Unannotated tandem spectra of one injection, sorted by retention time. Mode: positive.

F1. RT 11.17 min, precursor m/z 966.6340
{"data": {"949.9315": 4451,"949.1274": 5034,"948.3700": 2871,"931.7244": 2268,"922.6238": 1129,"909.6934": 952,"898.6197": 2054,"893.6976": 1037,"892.9084": 3469,"885.2781": 1705,"884.6370": 10000,"882.9102": 851,"881.3485": 712,"880.3698": 1709,"876.4553": 636,"860.4879": 503,"841.7803": 2253,"837.7159": 1902,"829.6215": 117,"824.5892": 1207,"820.8906": 172,"803.6062": 859,"796.2701": 387,"780.5449": 1129,"752.1973": 815,"705.0169": 2281,"682.0269": 2120,"674.3882": 790,"660.5037": 695,"589.7877": 220,"538.8093": 837,"384.9377": 523,"383.3694": 845,"219.2085": 373}}

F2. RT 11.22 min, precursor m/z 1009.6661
{"data": {"992.8210": 4670,"991.6682": 2147,"973.6281": 1207,"965.7789": 2520,"951.7056": 1525,"950.6065": 2234,"949.6335": 1917,"941.4478": 1726,"932.9360": 778,"928.0221": 3423,"927.2383": 10000,"924.6709": 3176,"913.6321": 687,"907.5715": 2349,"904.6466": 2162,"893.8943": 3755,"876.6126": 1733,"869.6291": 2245,"845.7666": 1477,"820.4593": 1899,"817.6448": 793,"804.1312": 1537,"787.5368": 2178,"731.2789": 2073,"677.5377": 1223,"621.4112": 363,"358.3170": 1331,"356.4376": 918}}

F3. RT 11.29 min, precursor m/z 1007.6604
{"data": {"988.7986": 5186,"964.6628": 2106,"963.0291": 2316,"961.6541": 10000,"949.6558": 3940,"948.2043": 1415,"947.5057": 3584,"932.1340": 4980,"926.2277": 1116,"925.3762": 3804,"922.4628": 1357,"917.5660": 1017,"891.4603": 1996,"876.2441": 2035,"875.5652": 4353,"857.6123": 3062,"837.5556": 1174,"819.5396": 1394,"781.2217": 2988,"756.9850": 2886,"709.4074": 1703,"703.9288": 1338,"701.5005": 1532,"677.9172": 1895,"421.0015": 363}}

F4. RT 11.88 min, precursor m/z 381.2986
{"data": {"381.3492": 2764,"381.2998": 4314,"380.4372": 100,"380.3512": 10000}}

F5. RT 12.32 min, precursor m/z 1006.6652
{"data": {"932.3418": 184,"926.7396": 356,"922.3770": 229,"899.7106": 199,"888.7109": 193,"877.3939": 756,"875.4420": 316,"863.5387": 237,"859.6360": 329,"822.1599": 298,"821.2797": 6943,"820.0477": 711,"819.3411": 339,"803.3701": 1207,"765.9358": 510,"765.1829": 10000,"763.4614": 370,"747.4019": 1560,"731.4957": 455,"711.6209": 158,"710.1640": 370,"709.3423": 4436,"708.6981": 1035,"708.0898": 610,"705.8502": 137,"691.4140": 471,"690.7939": 199,"675.5261": 891,"653.3998": 1327,"652.5949": 413,"651.6677": 289,"635.2850": 218,"617.7329": 173,"599.3066": 1591,"543.3943": 634,"527.3223": 390}}

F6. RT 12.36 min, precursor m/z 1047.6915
{"data": {"1038.2186": 8882,"1029.5308": 2832,"1016.6671": 9458,"1003.6157": 5391,"991.7858": 1968,"989.4908": 1349,"966.3449": 9346,"965.5473": 6572,"964.2724": 2603,"962.6645": 2390,"961.0779": 4185,"959.5803": 4346,"944.2143": 3074,"901.8469": 1544,"893.8118": 1702,"890.0221": 490,"787.7604": 2786,"691.3361": 10000,"689.4246": 4905,"399.1426": 3931,"293.2560": 1454}}

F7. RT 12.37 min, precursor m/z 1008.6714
{"data": {"991.0061": 820,"973.7080": 657,"919.4607": 1792,"917.8314": 601,"897.6686": 1420,"861.7530": 812,"840.6435": 770,"823.3781": 7910,"822.1911": 5054,"821.3552": 1375,"805.4810": 1902,"767.4372": 10000,"766.8138": 1863,"766.0737": 6040,"765.1595": 1650,"761.2166": 536,"749.5343": 688,"748.4781": 1493,"733.4163": 659,"732.7207": 1003,"731.4582": 1844,"711.3176": 1896,"710.3445": 3257,"709.6345": 1816,"708.2834": 616,"703.7803": 662,"675.2884": 657,"656.4263": 501,"655.2611": 1854,"654.4612": 1692,"652.3557": 502,"637.3442": 704,"601.2502": 1218,"600.3804": 1213,"599.3422": 762,"543.3980": 574}}

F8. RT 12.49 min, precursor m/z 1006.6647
{"data": {"971.9410": 407,"948.7018": 2034,"947.8121": 672,"946.7189": 2325,"931.1409": 793,"918.5787": 729,"894.7690": 439,"878.1597": 839,"877.1008": 1230,"866.4532": 718,"858.6050": 876,"843.7708": 549,"828.6120": 461,"826.4497": 1118,"821.4167": 10000,"820.6522": 4551,"819.5662": 470,"803.7410": 1194,"774.7573": 485,"765.5646": 7822,"764.7541": 4375,"747.4009": 2021,"746.6705": 1144,"731.5378": 1171,"722.4211": 532,"709.3804": 8833,"708.6296": 2296,"691.4441": 816,"675.5694": 1050,"653.2623": 4060,"599.5255": 1906,"598.3607": 401,"543.4250": 855,"435.6508": 432,"300.3347": 398,"221.1033": 1306}}

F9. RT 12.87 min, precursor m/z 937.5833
{"data": {"937.5854": 10000,"661.5038": 198,"660.1492": 90,"659.3940": 1888,"637.5070": 1020,"631.4111": 52,"629.3961": 143,"581.3594": 74,"259.1722": 124}}

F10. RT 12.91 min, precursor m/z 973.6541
{"data": {"956.5701": 2402,"955.5556": 7183,"951.1572": 2012,"937.6230": 1567,"929.3440": 247,"917.6298": 2161,"916.7274": 995,"911.8981": 723,"899.9532": 822,"892.2026": 1027,"891.5785": 973,"890.7819": 629,"889.0485": 906,"874.5654": 955,"858.1425": 387,"855.3632": 806,"853.7639": 1212,"841.5343": 503,"741.7979": 1097,"717.3705": 2861,"690.9100": 773,"675.3535": 248,"635.3474": 158,"627.7797": 829,"617.3423": 7510,"555.3283": 10000,"553.3516": 721,"531.6870": 912,"463.3027": 4731,"452.5312": 955,"407.2753": 963,"323.2149": 1012,"258.9445": 253}}

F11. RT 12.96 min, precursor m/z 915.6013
{"data": {"898.7150": 1226,"897.6517": 10000,"871.6218": 465,"857.8817": 919,"847.2676": 2249,"841.5751": 942,"833.4444": 2483,"830.5058": 754,"826.5151": 957,"800.0710": 1384,"795.6264": 1199,"777.4515": 899,"775.2437": 688,"763.4924": 268,"698.7486": 1801,"675.2949": 1654,"641.9677": 621,"600.2995": 884,"567.5048": 2935,"549.1971": 1011,"511.0878": 2666,"308.2459": 1661,"294.2029": 1299,"271.1312": 580}}

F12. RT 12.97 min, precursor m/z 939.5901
{"data": {"662.4185": 1128,"661.4714": 10000,"660.4583": 5689,"659.4210": 1659,"639.4404": 2505,"638.4998": 2753,"637.4506": 498,"631.3988": 995,"259.1801": 454}}

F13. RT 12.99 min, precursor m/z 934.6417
{"data": {"917.4662": 2275,"899.8504": 6758,"876.4340": 3845,"874.4690": 1890,"873.5526": 488,"861.8058": 1378,"852.6308": 2766,"843.7069": 1760,"816.3384": 511,"814.7154": 540,"805.5590": 761,"804.5488": 502,"803.3380": 608,"789.4985": 614,"787.3739": 721,"779.5937": 517,"751.9528": 615,"750.3958": 803,"749.6682": 8086,"748.9368": 8384,"748.1581": 2216,"747.3903": 1840,"731.4504": 10000,"693.3729": 4736,"678.2623": 703,"674.8416": 431,"656.4062": 740,"639.3657": 673,"637.6511": 2688,"636.1452": 906,"629.5063": 412,"628.6833": 443,"596.3438": 978,"592.4961": 635,"527.4442": 1429,"471.3472": 610}}

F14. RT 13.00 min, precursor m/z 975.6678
{"data": {"959.9064": 2343,"958.4553": 950,"919.7524": 2585,"919.1500": 297,"917.5522": 8389,"916.3709": 2502,"913.5331": 2177,"912.3058": 625,"893.4069": 10000,"890.7714": 5747,"876.7941": 2559,"855.5220": 2339,"841.7851": 3694,"839.5400": 2195,"834.6031": 3352,"802.7338": 1562,"797.3730": 956,"772.4150": 2922,"761.6112": 870,"727.5166": 1115,"711.6120": 959,"683.4392": 586,"681.5762": 2344,"618.5001": 2114,"568.2394": 1810,"465.3427": 496,"286.9446": 4070}}

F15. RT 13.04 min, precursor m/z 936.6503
{"data": {"936.6580": 10000,"921.7227": 927,"918.9028": 396,"901.6417": 874,"894.7398": 609,"893.1950": 294,"879.0126": 509,"863.7460": 378,"862.7559": 347,"851.5619": 2090,"845.5258": 952,"817.0560": 370,"807.2234": 347,"789.7891": 1179,"772.6356": 286,"751.5333": 4207,"750.4619": 3562,"733.5048": 1454,"732.4041": 789,"718.5797": 399,"695.3290": 1902,"694.0196": 889,"677.3701": 581,"661.5557": 847,"660.3968": 336,"659.4710": 1539,"658.6793": 1224,"641.3688": 734,"640.3984": 486,"639.4276": 890,"637.5291": 1152,"636.4849": 844,"615.7451": 698,"573.5308": 318,"529.4301": 587,"528.6015": 413}}

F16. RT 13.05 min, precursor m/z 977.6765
{"data": {"960.0599": 3440,"946.5682": 3838,"933.6953": 1979,"919.5527": 6577,"918.1057": 5269,"904.7756": 1403,"903.4431": 1140,"895.4788": 3904,"894.1938": 718,"893.0845": 579,"892.3743": 2366,"875.6173": 1320,"872.5804": 2272,"857.4542": 2051,"855.2877": 1305,"843.6094": 1957,"835.9170": 2551,"803.3941": 4119,"796.3965": 1631,"788.6542": 2080,"732.4687": 1096,"717.3987": 6182,"685.4708": 10000,"682.3923": 356,"641.3131": 370,"639.2283": 3521,"621.2656": 793,"619.5048": 1321,"582.2742": 1864,"577.4979": 1676,"550.1778": 601,"503.6115": 928,"446.2849": 1106,"439.1032": 1455,"385.2463": 6274,"351.1905": 856}}

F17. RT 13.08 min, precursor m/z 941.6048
{"data": {"941.6036": 10000,"663.5173": 863,"662.5455": 2248,"661.5598": 942,"640.5535": 87,"633.5565": 81,"632.5668": 272,"631.5987": 105}}

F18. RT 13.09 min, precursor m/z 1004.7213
{"data": {"986.4675": 2554,"985.7816": 2527,"977.1478": 7690,"975.5056": 1449,"974.3716": 3337,"945.7360": 2467,"944.5656": 1952,"930.5629": 858,"921.2969": 2072,"916.1481": 3584,"862.6962": 3145,"854.0136": 1827,"847.3577": 2006,"844.5637": 1498,"831.3282": 1068,"808.6986": 1652,"763.3945": 2690,"759.5007": 802,"749.5165": 5083,"740.1859": 2408,"735.3096": 1937,"731.4183": 10000,"720.0664": 1119,"693.5768": 5415,"692.7167": 744,"689.3105": 1113,"682.3607": 1035,"661.8869": 1780,"651.3633": 1167,"639.2764": 4053,"637.2782": 3093,"635.7844": 1476,"633.3990": 2712,"509.4072": 1788,"479.2615": 2542,"411.9598": 719}}

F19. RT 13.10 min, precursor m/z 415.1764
{"data": {"398.3946": 725,"397.6825": 233,"396.9815": 847,"379.2456": 248,"357.3203": 309,"349.1808": 167,"310.1700": 211,"309.1668": 10000,"297.2409": 252,"295.2064": 129,"267.2470": 1544,"265.1526": 416,"255.2263": 155,"249.1420": 6758,"231.1838": 2839,"219.1259": 3970,"213.1744": 1305,"203.1154": 369,"201.1011": 3271,"189.1882": 1173,"187.1893": 276,"184.9667": 356,"179.1757": 257,"173.0841": 639,"171.1449": 1027,"161.1219": 967,"159.0668": 6357,"157.1167": 278,"155.0683": 118,"149.1026": 964,"146.9394": 329,"145.0055": 216,"133.0850": 298,"121.0098": 157,"119.0374": 818,"107.0651": 7642}}

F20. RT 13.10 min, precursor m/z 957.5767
{"data": {"940.7783": 683,"939.6668": 3886,"927.8227": 2650,"926.7957": 1821,"925.6026": 2758,"921.5195": 1708,"901.7191": 5168,"900.5613": 3427,"899.4820": 2482,"889.3355": 2352,"875.5441": 1743,"872.5151": 721,"870.0063": 1834,"845.5956": 1676,"825.6077": 3516,"799.7797": 1824,"794.4368": 1717,"769.7986": 2468,"744.5034": 1629,"696.7381": 1987,"679.5250": 10000,"678.5262": 7508,"665.4083": 2131,"664.1988": 2808,"663.1899": 686,"606.7221": 1259,"591.3642": 242,"533.4231": 890,"497.2328": 961,"455.2604": 477,"417.4518": 3818,"416.4044": 940,"403.7407": 168,"306.8397": 200}}

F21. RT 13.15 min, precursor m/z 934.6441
{"data": {"899.6360": 3230,"898.3336": 173,"861.1808": 1231,"860.1125": 144,"849.5875": 133,"843.6900": 673,"805.2843": 1499,"804.2305": 293,"803.4435": 275,"788.8239": 145,"787.4729": 2052,"751.0828": 169,"750.1149": 381,"749.2835": 10000,"747.9869": 1896,"732.0874": 100,"731.4729": 2812,"694.0681": 307,"693.2349": 3582,"692.0762": 209,"691.2050": 255,"675.4270": 997,"640.2985": 123,"639.5236": 384,"637.2963": 1124,"635.2035": 192,"583.5108": 462,"581.3846": 147,"527.4805": 1321,"471.4431": 185}}

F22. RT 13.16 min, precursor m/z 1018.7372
{"data": {"1004.9061": 5806,"994.1600": 204,"960.7744": 919,"958.6718": 7466,"956.6418": 3281,"955.5989": 10000,"943.9457": 1477,"936.5763": 2327,"933.6179": 1442,"929.7125": 877,"904.7491": 799,"900.8485": 893,"871.7391": 941,"863.5318": 1554,"784.1328": 1510,"777.5719": 496,"758.5646": 284,"757.4583": 223,"744.5142": 2451,"740.7021": 4460,"739.5343": 1364,"737.4445": 1230,"710.6097": 1753,"693.5813": 1799,"677.3840": 631,"663.5135": 967,"647.1844": 2585,"642.1373": 1636,"640.7714": 266,"639.4957": 978,"637.2752": 3074,"595.1127": 712,"527.7908": 1417,"436.2218": 214,"423.3201": 1021,"355.1864": 1466}}

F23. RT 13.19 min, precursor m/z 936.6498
{"data": {"901.7232": 3806,"864.1193": 379,"863.4496": 439,"851.4755": 548,"845.6686": 507,"844.6745": 827,"807.3367": 1627,"806.5311": 418,"800.1385": 884,"789.5185": 1974,"788.5073": 795,"751.3608": 10000,"750.3446": 4858,"749.5487": 5220,"748.0187": 681,"746.9030": 389,"733.4395": 1122,"732.3806": 2260,"731.5323": 369,"695.2811": 4539,"694.3488": 2451,"693.0853": 1461,"677.3232": 996,"661.4471": 1729,"659.4594": 3718,"640.2420": 1224,"639.3383": 1517,"638.3516": 1375,"637.2698": 952,"629.5610": 650,"627.5328": 615,"620.2751": 342,"596.4734": 479,"584.4803": 1107,"583.0985": 399,"529.3473": 1049}}

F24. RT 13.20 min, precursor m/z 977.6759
{"data": {"960.6279": 459,"959.8892": 5088,"940.9803": 1364,"933.5541": 7607,"919.6605": 4106,"917.5750": 7002,"896.0901": 1786,"893.0266": 10000,"872.4438": 377,"777.5385": 2159,"772.0336": 576,"749.9658": 2369,"730.3021": 1478,"717.6134": 2676,"701.7706": 1252,"699.5309": 2659,"685.3837": 3176,"669.3782": 1700,"658.4247": 2700,"629.5509": 2288,"627.6710": 9185,"527.7106": 515,"323.3256": 2408,"295.2043": 3193}}

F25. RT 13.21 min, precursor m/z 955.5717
{"data": {"925.6241": 286,"919.4880": 194,"911.4727": 128,"900.5844": 107,"899.7390": 10000,"899.0774": 1279,"897.6738": 136,"895.5191": 349,"893.9225": 245,"883.6328": 122,"870.3544": 267,"843.5528": 1151,"695.5798": 196,"677.5116": 1465,"665.5663": 116,"663.4110": 538,"662.4904": 125,"661.5527": 202,"657.6325": 227,"638.8257": 109}}

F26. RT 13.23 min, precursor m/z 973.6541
{"data": {"955.5829": 1543,"954.9115": 1761,"945.4850": 1321,"941.6260": 1211,"940.6815": 624,"928.3211": 2424,"917.3842": 5811,"916.4142": 10000,"913.4930": 1726,"910.5545": 1233,"901.4169": 540,"892.2505": 2815,"888.3428": 2260,"881.5009": 1107,"872.6304": 737,"855.5280": 986,"853.5462": 402,"844.7389": 1036,"829.2349": 596,"825.1326": 1401,"818.7747": 2161,"808.6502": 2681,"806.7795": 1021,"800.1913": 540,"773.4762": 1595,"745.9669": 1919,"713.4603": 1982,"694.5156": 1262,"693.7937": 623,"677.0769": 1980,"648.1263": 1635,"635.3855": 2429,"617.7457": 2959,"581.5971": 1716,"555.4275": 1353,"521.3676": 534}}

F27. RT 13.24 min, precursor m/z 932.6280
{"data": {"915.5379": 579,"914.9169": 1135,"914.1276": 4504,"903.8120": 591,"900.5851": 10000,"897.6170": 8770,"896.5879": 363,"891.0159": 1158,"888.5062": 1451,"880.5082": 447,"876.7062": 1254,"873.7001": 1046,"872.5854": 399,"871.8850": 598,"850.5771": 2495,"847.3760": 2651,"841.7389": 1246,"826.0953": 1846,"816.7462": 1577,"812.5496": 1488,"794.6676": 963,"787.5880": 7939,"744.9409": 447,"723.5053": 399,"676.2941": 2888,"672.6762": 2358,"648.2559": 916,"637.6309": 687,"607.0519": 1598,"598.8144": 1652,"533.6783": 927,"525.3773": 6133,"437.2756": 654,"290.0014": 1920,"281.3528": 569,"274.0031": 456}}

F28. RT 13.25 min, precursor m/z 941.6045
{"data": {"663.4782": 7718,"662.4736": 10000,"661.4717": 4859,"633.4764": 1254,"632.5775": 1443,"631.4751": 515,"444.2743": 471}}

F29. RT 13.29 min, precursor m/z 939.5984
{"data": {"908.5775": 108,"868.9564": 114,"858.5134": 441,"855.6044": 242,"800.4061": 107,"754.4634": 111,"663.5546": 242,"662.4287": 10000,"661.4277": 6040,"640.5620": 213,"639.7823": 382,"638.6718": 109,"632.5172": 829,"631.4854": 697,"584.5117": 261,"523.2984": 135,"496.3392": 131,"443.4849": 110,"307.1570": 104,"291.1310": 143}}

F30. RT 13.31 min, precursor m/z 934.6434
{"data": {"916.9471": 1328,"915.7870": 756,"904.4576": 1959,"899.6457": 5776,"898.8409": 2286,"888.7990": 1486,"877.2334": 640,"874.6630": 2771,"861.6893": 886,"853.4672": 1736,"852.6046": 2051,"849.6750": 2546,"843.8350": 3123,"834.7040": 1565,"814.7818": 646,"809.2195": 2502,"806.0452": 2249,"805.3879": 1478,"804.3888": 1201,"791.6965": 1453,"787.5939": 2046,"750.3475": 1125,"749.4089": 10000,"748.0179": 1819,"693.5625": 971,"692.6948": 649,"675.4506": 2739,"654.2727": 610,"637.3430": 2666,"633.5737": 2925,"542.5344": 1144,"527.3767": 2637,"497.1780": 776,"462.2276": 983,"287.1584": 970,"243.2420": 738}}

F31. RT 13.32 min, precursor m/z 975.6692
{"data": {"944.8165": 695,"943.5853": 4221,"917.5071": 5757,"915.5594": 10000,"913.9424": 3318,"907.3802": 3538,"894.2623": 2222,"893.4636": 4844,"890.9215": 1154,"833.5889": 999,"825.8038": 1544,"721.0461": 1464,"711.2344": 465,"709.2632": 1409,"667.5291": 1375,"665.1991": 429,"659.2266": 1724,"647.2032": 979,"617.2264": 3503,"498.8803": 2393,"362.3877": 691,"339.1752": 3118,"284.3030": 1892,"259.2117": 737}}

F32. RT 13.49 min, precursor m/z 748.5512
{"data": {"748.5438": 403,"731.2430": 365,"730.5247": 2025,"691.3159": 152,"690.6407": 179,"689.4651": 145,"688.6462": 163,"675.4782": 219,"666.5529": 155,"653.4904": 101,"642.5595": 152,"628.4644": 274,"625.6890": 113,"607.5267": 203,"589.5506": 106,"523.1069": 135,"522.3354": 10000,"520.6726": 113,"504.4133": 4670,"494.3171": 6323,"477.4653": 137,"476.3100": 2305,"442.1008": 107,"421.8491": 134,"410.4737": 138,"274.1796": 120,"184.0162": 9517}}

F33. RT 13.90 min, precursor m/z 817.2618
{"data": {"800.7909": 1470,"799.6001": 10000,"798.3527": 1390,"797.0183": 301,"787.2069": 544,"781.4813": 956,"758.6440": 705,"757.4373": 1521,"756.4865": 540,"749.1001": 472,"739.3264": 295,"735.4459": 607,"732.5579": 425,"726.8886": 400,"720.0245": 272,"699.4922": 249,"687.4946": 224,"673.6860": 530,"632.6231": 515,"631.6548": 793,"604.5551": 374,"561.1570": 259,"557.5496": 1145,"535.5234": 796,"515.1669": 351,"505.3002": 3286,"488.3122": 351,"487.1384": 1086,"463.2761": 281,"461.2618": 471,"433.3017": 6689,"407.1758": 332,"385.2036": 322,"352.2819": 353,"282.9881": 668,"265.1761": 629}}

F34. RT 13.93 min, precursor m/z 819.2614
{"data": {"801.5527": 10000,"800.6096": 9146,"785.6390": 865,"784.5740": 957,"782.6877": 964,"760.6266": 2183,"759.4361": 1218,"758.6526": 1945,"757.8908": 705,"751.0292": 1073,"739.6708": 633,"738.6386": 897,"737.5101": 1652,"727.7838": 746,"702.9600": 554,"678.7843": 696,"634.6676": 3174,"577.3958": 623,"552.5106": 739,"551.6300": 2698,"507.2858": 825,"506.3619": 1022,"505.2510": 1641,"489.4103": 1010,"481.3168": 3777,"462.3264": 583,"459.2323": 1814,"435.3635": 637,"434.3076": 580,"433.3798": 1396,"415.1555": 1115,"383.3803": 1147,"380.2786": 842,"282.9969": 688,"237.1908": 718,"184.1108": 1000}}

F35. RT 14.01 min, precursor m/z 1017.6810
{"data": {"1000.1116": 1981,"999.4839": 859,"988.7879": 538,"958.5952": 2915,"957.5789": 10000,"955.8051": 993,"949.4502": 3188,"936.3098": 2085,"935.4263": 5298,"885.4734": 1211,"877.6359": 416,"870.5040": 446,"863.8619": 2861,"855.3833": 2393,"853.8388": 723,"847.5502": 1659,"735.4922": 3975,"707.6730": 2764,"582.3673": 1625,"394.9727": 675}}

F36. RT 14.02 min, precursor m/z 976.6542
{"data": {"791.3187": 148,"790.3851": 165,"787.3550": 127,"735.4981": 1636,"734.8493": 325,"734.2312": 992,"732.9384": 224,"731.4545": 495,"681.4432": 202,"680.0598": 331,"679.1163": 5459,"677.8752": 1312,"676.7195": 232,"675.4010": 327,"625.5491": 380,"623.0448": 10000,"621.6505": 706,"620.8360": 250,"619.3157": 232,"569.3098": 2288,"563.2476": 712,"513.2184": 1320,"457.7360": 153,"457.1213": 3728}}

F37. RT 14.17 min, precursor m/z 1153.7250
{"data": {"1141.3082": 6424,"1135.9456": 6569,"1134.6436": 3043,"1119.1522": 2348,"1116.4827": 1891,"1109.4565": 5743,"1095.6620": 8647,"1093.8003": 9183,"1085.5105": 1242,"1081.4673": 2274,"1077.7081": 5861,"1071.0787": 5580,"1069.3721": 4556,"1068.4812": 10000,"1037.5746": 3627,"1035.5198": 6125,"1024.8839": 2797,"1006.7782": 925,"983.5170": 1846,"967.7733": 1816,"946.0513": 2120,"932.5641": 2278,"923.3392": 3620,"912.4506": 4675,"893.5015": 1008,"875.6707": 4692,"869.8432": 1427,"851.7392": 2524,"841.5131": 2108,"840.5538": 1835,"821.3821": 4317,"712.7286": 1251,"682.6907": 2676,"509.1974": 2012,"428.8549": 3884,"369.3586": 1625}}

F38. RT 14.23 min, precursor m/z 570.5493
{"data": {"561.5377": 214,"553.5581": 2578,"552.6195": 936,"514.7369": 332,"512.2251": 321,"511.4409": 221,"496.5802": 1932,"489.1010": 210,"485.2738": 261,"412.4052": 226,"371.2545": 605,"328.2847": 1455,"327.1998": 294,"292.2742": 399,"273.2863": 207,"272.2947": 10000,"252.3195": 146,"225.2684": 5684,"209.1853": 189,"207.2126": 701,"195.2290": 211,"173.1884": 184,"163.1735": 338,"153.1907": 629,"151.0257": 482,"149.1546": 488,"139.1616": 226,"137.1129": 217,"135.0971": 2087,"130.1010": 156,"129.1725": 181,"128.0471": 140,"125.0993": 373,"123.1503": 614,"121.0381": 688,"109.1420": 139}}

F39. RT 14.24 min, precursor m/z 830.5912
{"data": {"813.6558": 9043,"812.7169": 4614,"787.7025": 4414,"785.9500": 3020,"772.6762": 7168,"771.6835": 1470,"770.6177": 4858,"756.1440": 1569,"746.6442": 1945,"743.6608": 3513,"729.7198": 1707,"707.6330": 1421,"702.3588": 1757,"699.5847": 2327,"687.8346": 2328,"668.4482": 2507,"658.7695": 2347,"645.6167": 10000,"636.7853": 1509,"636.1474": 1903,"628.6050": 2629,"623.6506": 4675,"571.7335": 6592,"570.6400": 2327,"524.2933": 1868,"505.3635": 4470,"504.6657": 2172,"487.2531": 1947,"463.3693": 1532,"402.3764": 1438,"397.2844": 2362,"345.2682": 1941,"323.4001": 1471,"311.3554": 1528,"255.1935": 2162,"207.8843": 2180}}

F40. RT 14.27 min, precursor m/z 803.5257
{"data": {"786.7025": 545,"785.6048": 10000,"772.7439": 281,"767.4393": 208,"759.6463": 363,"747.4658": 195,"745.6870": 703,"743.6447": 365,"729.5394": 234,"723.6287": 267,"722.5472": 511,"716.3427": 293,"675.9166": 261,"663.5413": 191,"649.7059": 478,"585.7125": 187,"573.3897": 265,"571.5653": 206,"545.2131": 184,"515.2074": 191,"503.4340": 200,"475.3389": 1226,"465.3797": 539,"447.2017": 210,"386.0568": 189,"385.2231": 5010,"367.2602": 188,"339.9006": 253,"339.2492": 9014,"336.2504": 197,"311.2125": 1510,"293.2249": 1191,"269.2471": 327,"237.0864": 211,"185.1304": 633,"184.1194": 450}}

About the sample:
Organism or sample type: Homo sapiens
Acquired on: LTQ Orbitrap Velos
Run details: material: cells; time: 48 h; strain: HEK293T; treatment: viral protein NSP11 plasmid
Dataset: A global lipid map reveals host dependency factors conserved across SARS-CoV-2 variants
